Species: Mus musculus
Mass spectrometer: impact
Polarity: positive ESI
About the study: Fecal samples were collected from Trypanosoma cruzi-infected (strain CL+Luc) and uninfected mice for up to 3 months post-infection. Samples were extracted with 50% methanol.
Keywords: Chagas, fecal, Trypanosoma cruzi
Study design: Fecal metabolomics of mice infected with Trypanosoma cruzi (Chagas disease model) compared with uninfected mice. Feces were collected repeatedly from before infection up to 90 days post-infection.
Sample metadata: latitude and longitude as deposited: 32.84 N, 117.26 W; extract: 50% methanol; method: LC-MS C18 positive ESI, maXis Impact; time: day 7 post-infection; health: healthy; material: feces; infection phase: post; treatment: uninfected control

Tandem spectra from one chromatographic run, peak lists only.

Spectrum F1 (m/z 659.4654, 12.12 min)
vs (> 60 %) | 656.190, 656.447
s (25–60 %) | 158.969, 216.925, 226.955, 644.927, 645.442, 645.687, 655.945, 656.696, 657.178
m (5–25 %) | 133.089, 218.920, 373.244, 380.252, 447.282, 475.306, 554.366, 623.412, 645.185, 656.936, 657.439

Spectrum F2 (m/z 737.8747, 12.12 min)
vs (> 60 %) | 409.271, 438.292, 467.311, 496.335
s (25–60 %) | 117.095, 175.135, 226.953, 351.227, 371.241, 380.250, 380.749, 389.255, 409.770, 438.791, 447.294, 467.819, 496.835, 525.354, 525.857, 554.375, 583.398, 718.235

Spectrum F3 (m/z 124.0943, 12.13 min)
vs (> 60 %) | 122.100, 124.091
s (25–60 %) | 83.065
m (5–25 %) | 79.058, 95.053, 105.049, 106.070, 107.070, 120.086, 121.093
w (≤ 5 %) | 64.933, 108.071, 109.067

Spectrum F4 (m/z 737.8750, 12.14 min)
vs (> 60 %) | 409.270, 438.290, 467.313, 496.331
s (25–60 %) | 117.094, 175.135, 186.128, 226.955, 380.251, 380.755, 389.253, 409.768, 438.790, 447.295, 467.812, 496.834, 525.355, 525.853, 554.376, 554.880, 717.986, 718.230

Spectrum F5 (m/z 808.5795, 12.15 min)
vs (> 60 %) | 759.520, 759.858, 760.191
s (25–60 %) | 226.955, 745.179, 760.525
m (5–25 %) | 175.138, 380.254, 447.290, 475.306, 621.419, 744.849, 745.509, 745.846, 760.867, 788.879, 805.886, 806.190

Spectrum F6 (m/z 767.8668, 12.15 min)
vs (> 60 %) | 744.847, 745.181, 745.515
s (25–60 %) | 745.851
m (5–25 %) | 226.954, 746.186, 746.522
w (≤ 5 %) | 765.519

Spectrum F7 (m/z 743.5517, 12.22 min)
vs (> 60 %) | 175.136, 389.251, 438.289, 467.314, 496.334, 525.358, 679.464, 740.248, 740.495
s (25–60 %) | 117.095, 186.128, 233.180, 409.271, 438.790, 447.290, 505.331, 563.383, 621.420, 622.427, 680.467, 737.500, 740.993
